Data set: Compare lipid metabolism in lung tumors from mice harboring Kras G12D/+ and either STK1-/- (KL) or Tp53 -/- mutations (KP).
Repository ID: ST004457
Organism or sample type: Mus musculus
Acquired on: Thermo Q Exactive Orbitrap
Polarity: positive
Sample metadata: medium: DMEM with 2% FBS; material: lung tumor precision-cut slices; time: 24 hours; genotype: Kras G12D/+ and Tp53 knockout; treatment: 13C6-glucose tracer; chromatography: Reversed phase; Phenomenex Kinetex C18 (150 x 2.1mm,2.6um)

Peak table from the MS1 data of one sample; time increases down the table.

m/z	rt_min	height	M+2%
701.590	11.94	2.6e6	-
747.546	11.94	2.3e6	-
725.552	11.94	2.3e6	-
1464.039	11.94	1.2e6	-
727.559	11.95	3.3e6	-
752.562	11.95	3.1e6	-
710.512	11.95	3.0e6	-
749.553	11.95	2.7e6	-
733.578	11.95	1.8e6	-
724.549	11.95	1.6e6	-
763.507	11.95	1.1e6	-
1424.104	11.95	9.3e5	-
833.637	11.95	8.3e5	-
789.546	11.95	8.0e5	-
575.503	11.96	5.7e6	-
729.566	11.96	4.0e6	-
1432.036	11.96	3.5e6	-
698.580	11.96	2.8e6	-
702.594	11.96	2.7e6	81
728.562	11.96	2.6e6	-
727.537	11.96	2.5e6	-
738.505	11.96	2.3e6	-
723.545	11.96	1.7e6	-
800.579	11.96	1.2e6	-
714.541	11.96	1.1e6	-
727.609	11.96	9.8e5	-
1616.159	11.96	9.2e5	-
794.569	11.96	9.2e5	-
1507.139	11.97	3.3e6	-
698.511	11.97	2.9e6	-
699.583	11.97	2.7e6	-
700.587	11.97	2.6e6	-
757.580	11.97	2.5e6	-
1552.113	11.97	2.2e6	-
781.621	11.97	1.3e6	-
874.786	11.97	9.4e5	-
924.801	11.97	3.3e6	-
1505.134	11.97	3.0e6	-
1509.160	11.97	2.6e6	51
1548.100	11.97	2.3e6	-
726.556	11.97	1.9e6	-
814.559	11.97	1.7e6	-
837.546	11.97	1.3e6	-
894.754	11.97	1.2e6	-
1533.154	11.98	2.3e6	-
819.622	11.98	2.0e6	93
825.641	11.98	1.9e6	-
824.639	11.98	1.2e6	-
712.527	11.98	1.0e6	-
1551.111	11.99	3.1e6	-
896.770	11.99	2.8e6	-
975.820	11.99	2.0e6	-
1506.049	11.99	1.8e6	-
1556.144	11.99	1.1e6	-
1409.115	11.99	9.6e5	-
1487.068	11.99	8.7e5	-
920.769	12.00	6.1e6	-
1595.169	12.00	4.3e6	-
836.543	12.00	2.5e6	-
757.606	12.00	2.2e6	-
970.785	12.00	1.9e6	-
1530.134	12.00	1.9e6	62
754.595	12.00	1.6e6	-
1498.125	12.00	1.3e6	-
928.832	12.00	1.2e6	-
1187.750	12.00	9.8e5	-
1574.112	12.00	9.6e5	78
820.738	12.01	8.8e6	-
1477.136	12.01	2.8e6	-
1553.122	12.01	2.3e6	-
861.611	12.01	2.1e6	46
625.519	12.01	2.0e6	-
756.602	12.01	1.8e6	-
755.599	12.01	1.8e6	-
788.520	12.01	1.6e6	-
830.567	12.01	1.6e6	-
926.808	12.01	1.3e6	-
723.593	12.01	1.1e6	-
1532.067	12.01	9.6e5	-
859.653	12.02	8.5e6	13
906.790	12.02	7.1e6	21
1265.846	12.02	3.3e6	31
974.817	12.02	2.5e6	-
1778.038	12.02	2.5e6	-
750.543	12.02	2.1e6	-
897.773	12.02	1.7e6	-
1534.158	12.02	1.7e6	-
816.573	12.02	1.5e6	-
824.769	12.02	1.4e6	-
512.197	12.03	5.9e6	-
889.021	12.03	4.3e6	-
719.604	12.03	4.1e6	-
704.522	12.03	3.5e6	-
846.753	12.03	3.4e6	-
1474.123	12.03	3.4e6	-
815.991	12.03	3.2e6	-
522.597	12.03	2.5e6	-
1509.066	12.03	2.1e6	48
867.816	12.03	1.9e6	-
1508.057	12.03	1.4e6	-
1463.124	12.03	1.2e6	-
755.539	12.03	1.1e6	-
804.574	12.03	9.1e5	-
780.587	12.03	8.3e5	-
950.816	12.04	2.3e6	-
862.785	12.04	2.1e6	-
601.519	12.04	1.4e6	-
774.563	12.04	8.8e5	-
781.591	12.04	8.3e5	-
994.785	12.04	2.2e6	-
1777.034	12.04	2.2e6	-
890.024	12.04	2.2e6	-
632.509	12.04	2.2e6	-
657.235	12.04	2.0e6	-
1432.111	12.04	2.0e6	-
1506.123	12.04	1.7e6	-
971.788	12.04	1.4e6	-
730.538	12.04	1.4e6	-
1479.145	12.04	1.1e6	-
796.584	12.05	4.5e6	29
796.624	12.05	3.3e6	-
1434.124	12.05	2.3e6	43
858.600	12.05	2.2e6	-
823.593	12.05	2.1e6	-
1194.817	12.05	1.5e6	-
1630.978	12.05	1.1e6	-
825.773	12.05	9.3e5	-
775.545	12.05	8.8e5	-
772.584	12.06	8.6e6	-
834.600	12.06	7.4e6	-
837.609	12.06	6.4e6	21
820.584	12.06	5.2e6	-
797.628	12.06	3.9e6	97
795.622	12.06	3.4e6	-
793.612	12.06	2.9e6	-
794.619	12.06	2.7e6	-
1508.142	12.06	2.2e6	-
801.641	12.06	2.2e6	-
1575.151	12.06	1.9e6	-
728.603	12.06	1.5e6	-
1577.160	12.06	1.5e6	-
533.493	12.06	1.1e6	-
778.537	12.06	9.7e5	-
1480.127	12.07	3.2e6	-
1534.202	12.07	2.1e6	-
1492.131	12.08	7.5e6	-
1465.170	12.08	5.7e6	48
1476.098	12.08	3.4e6	-
1408.073	12.08	3.1e6	-
1443.108	12.08	1.0e6	-
1466.115	12.09	4.3e6	-
676.527	12.09	2.7e6	-
1411.085	12.09	1.9e6	-
1462.165	12.09	1.1e6	-
1440.100	12.09	1.0e6	-
1503.246	12.11	2.8e6	54
1509.269	12.11	1.3e6	-
1514.094	12.13	1.9e6	-
1515.187	12.13	1.4e6	-
677.532	12.13	8.5e5	-
1502.244	12.14	4.4e6	-
1496.047	12.14	2.5e6	-
1507.262	12.14	1.5e6	-
1508.175	12.14	1.5e6	-
611.184	12.14	1.2e6	-
767.679	12.15	5.8e6	-
610.183	12.15	1.4e6	-
1513.180	12.15	1.3e6	-
1426.083	12.15	1.2e6	-
1429.092	12.15	1.1e6	-
770.509	12.15	1.1e6	-
1532.143	12.15	9.8e5	-
799.594	12.16	2.8e6	-
1438.114	12.16	1.6e6	-
1516.192	12.16	1.3e6	-
696.536	12.16	1.3e6	-
612.181	12.16	9.0e5	-
1527.150	12.17	7.0e6	-
795.599	12.17	4.5e6	-
776.598	12.17	2.8e6	-
1510.161	12.17	2.0e6	-
607.508	12.17	1.3e6	-
1490.097	12.17	2.9e6	-
1514.183	12.17	1.0e6	-
704.558	12.18	8.0e6	-
695.531	12.18	3.9e6	-
775.595	12.19	5.6e6	-
773.587	12.19	4.8e6	-
754.537	12.19	3.4e6	-
1534.157	12.19	2.0e6	-
1516.111	12.19	1.4e6	-
1416.043	12.19	1.1e6	-
583.508	12.20	5.8e6	-
862.672	12.20	3.8e6	-
1498.063	12.20	2.0e6	-
1467.101	12.20	2.0e6	-
690.543	12.20	1.5e6	-
1569.164	12.20	8.2e5	-
1424.047	12.21	7.3e6	53
746.509	12.21	5.1e6	-
816.589	12.21	4.9e6	-
1492.106	12.21	4.4e6	-
1434.089	12.21	3.9e6	55
809.589	12.21	2.6e6	-
669.334	12.21	2.5e6	-
1478.074	12.21	1.3e6	-
1480.074	12.21	1.1e6	-
705.590	12.21	8.8e5	-
706.574	12.22	7.6e6	15
730.538	12.22	2.7e6	-
1536.169	12.22	1.3e6	-
1517.222	12.22	1.1e6	-
553.568	12.23	5.9e6	-
571.579	12.23	4.0e6	-
1508.106	12.23	3.3e6	-
1499.067	12.23	2.5e6	-
1519.227	12.23	1.4e6	-
1521.242	12.23	1.3e6	-
1534.118	12.24	1.2e6	-
1451.063	12.24	8.3e6	39
747.599	12.24	6.5e6	-
1552.166	12.24	3.7e6	-
1464.115	12.24	3.4e6	-
1427.065	12.25	2.7e6	-
787.675	12.25	2.6e6	-
783.661	12.25	2.2e6	106
1518.221	12.25	1.3e6	-
792.690	12.25	9.0e5	-
1442.058	12.26	2.9e6	-
789.681	12.26	2.5e6	74
1515.141	12.26	2.0e6	-
1493.136	12.26	1.9e6	-
546.524	12.26	1.5e6	-
822.600	12.26	1.5e6	-
1522.241	12.26	1.3e6	-
722.511	12.26	1.3e6	-
559.508	12.26	1.2e6	-
793.695	12.26	1.1e6	-
1533.205	12.27	4.6e6	83
1465.124	12.27	2.8e6	-
586.527	12.27	2.1e6	-
1419.061	12.27	1.7e6	-
1538.139	12.27	1.5e6	-
821.615	12.27	1.4e6	-
1516.219	12.27	1.2e6	-
1418.055	12.27	1.1e6	-
1467.124	12.27	8.7e5	-
1478.116	12.28	5.3e6	49
1481.124	12.28	5.3e6	40
577.519	12.28	4.0e6	-
733.590	12.28	2.9e6	-
585.524	12.28	2.7e6	-
1500.080	12.28	1.4e6	-
564.535	12.28	1.3e6	-
706.556	12.28	1.2e6	-
820.636	12.28	8.6e5	-
1510.120	12.29	7.6e6	48
785.576	12.29	5.7e6	-
1476.073	12.29	3.3e6	-
1579.186	12.29	1.4e6	-
1429.078	12.29	1.3e6	-
1542.233	12.29	1.1e6	-
1467.059	12.29	9.4e5	-
1445.073	12.30	3.3e6	-
731.581	12.30	3.2e6	-
1554.180	12.30	3.2e6	72
788.678	12.30	1.9e6	-
1452.102	12.30	1.1e6	-
1472.092	12.30	1.1e6	-
1448.088	12.30	9.3e5	-
779.569	12.30	8.8e5	-
1468.074	12.31	2.6e6	-
1508.161	12.31	1.9e6	-
728.571	12.31	1.7e6	-
1537.133	12.31	1.7e6	-
840.575	12.31	1.2e6	-
609.523	12.31	1.2e6	-
1539.146	12.31	1.1e6	-
1559.200	12.31	9.6e5	-
561.524	12.31	8.7e5	-
863.789	12.31	2.3e6	-
521.456	12.31	2.2e6	-
820.738	12.31	1.9e6	-
772.524	12.31	1.7e6	-
1511.172	12.31	1.5e6	-
1436.067	12.31	1.4e6	-
580.529	12.31	1.3e6	-
971.789	12.31	1.3e6	-
1455.109	12.31	1.3e6	-
780.553	12.31	1.1e6	-
824.648	12.31	1.1e6	-
730.575	12.32	4.6e6	-
688.527	12.32	2.7e6	-
522.524	12.32	1.4e6	-
826.776	12.32	1.0e6	-
704.578	12.32	9.5e5	-
1558.195	12.33	1.7e6	-
957.809	12.33	1.3e6	-
556.493	12.33	9.4e5	-
743.531	12.33	9.2e5	-
774.572	12.33	8.1e5	-
745.606	12.34	4.1e6	-
862.785	12.34	3.2e6	-
1594.178	12.34	3.2e6	-
798.600	12.34	2.1e6	-
730.539	12.34	1.1e6	-
1543.092	12.34	9.9e5	-
925.805	12.34	8.3e5	-
802.626	12.35	1.9e6	-
524.466	12.35	1.2e6	-
1531.137	12.35	1.1e6	-
1560.137	12.35	8.7e5	-
605.550	12.35	8.2e5	-
1568.163	12.36	2.2e6	-
1516.074	12.36	1.7e6	-
801.610	12.36	1.3e6	-
847.644	12.36	1.2e6	106
1545.108	12.36	1.0e6	-
1558.119	12.36	8.5e5	-
894.754	12.36	8.1e5	-
745.622	12.37	7.8e6	11
732.590	12.37	4.8e6	-
804.592	12.37	3.0e6	47
856.582	12.37	1.9e6	-
633.519	12.37	1.8e6	-
630.509	12.37	1.7e6	-
1526.113	12.37	1.6e6	79
800.559	12.37	1.5e6	-
956.806	12.37	1.4e6	-
704.559	12.37	1.4e6	-
799.604	12.37	1.3e6	-
709.548	12.37	1.2e6	-
818.589	12.37	1.2e6	-
740.550	12.37	1.2e6	-
898.776	12.37	1.1e6	-
846.640	12.37	1.1e6	-
705.562	12.37	1.0e6	-
864.792	12.37	8.1e5	-
814.535	12.38	2.4e6	-
809.586	12.38	2.3e6	-
814.773	12.38	2.1e6	-
1584.099	12.38	1.7e6	78
1552.126	12.38	1.7e6	-
778.565	12.38	1.7e6	-
824.770	12.38	5.9e6	-
651.534	12.38	2.4e6	-
1518.087	12.38	1.8e6	77
1644.195	12.38	1.6e6	102
1493.077	12.38	1.5e6	-
821.742	12.38	1.5e6	-
534.524	12.38	1.3e6	-
975.820	12.38	1.3e6	-
1605.207	12.38	1.3e6	-
1606.159	12.38	1.2e6	-
1563.151	12.38	1.1e6	-
776.615	12.38	1.0e6	-
855.811	12.38	9.7e5	-
1580.200	12.38	8.9e5	-
762.543	12.39	7.3e6	-
1570.176	12.39	4.4e6	-
1544.163	12.39	4.3e6	101
1536.137	12.39	2.0e6	-
821.638	12.39	1.9e6	-
826.654	12.39	1.4e6	-
882.790	12.39	1.1e6	-
1533.148	12.39	7.9e5	-
1623.204	12.40	5.9e6	52
1620.194	12.40	5.6e6	61
1548.180	12.40	4.6e6	-
1560.097	12.40	3.6e6	46
1602.147	12.40	2.9e6	66
1495.092	12.40	2.7e6	-
822.640	12.40	2.4e6	-
824.647	12.40	2.0e6	-
1552.164	12.40	1.7e6	-
1628.223	12.40	8.9e5	-
832.582	12.41	2.7e6	-
823.644	12.41	2.2e6	-
731.692	12.41	1.8e6	-
1492.075	12.41	1.6e6	-
1505.129	12.41	1.0e6	-
1607.164	12.41	9.6e5	-
1626.215	12.42	2.3e6	-
825.651	12.42	2.2e6	-
827.657	12.42	2.1e6	52
863.684	12.42	1.2e6	-
775.576	12.42	8.3e5	-
1596.194	12.43	8.1e6	65
1572.192	12.43	7.2e6	71
627.534	12.43	5.7e6	-
1578.146	12.43	5.6e6	66
799.644	12.43	5.5e6	-
800.647	12.43	4.6e6	-
790.536	12.43	4.4e6	-
1478.153	12.43	3.6e6	-
1466.147	12.43	2.8e6	52
1537.188	12.43	2.1e6	55
1553.169	12.43	1.8e6	-
860.616	12.43	1.7e6	-
819.630	12.43	1.7e6	-
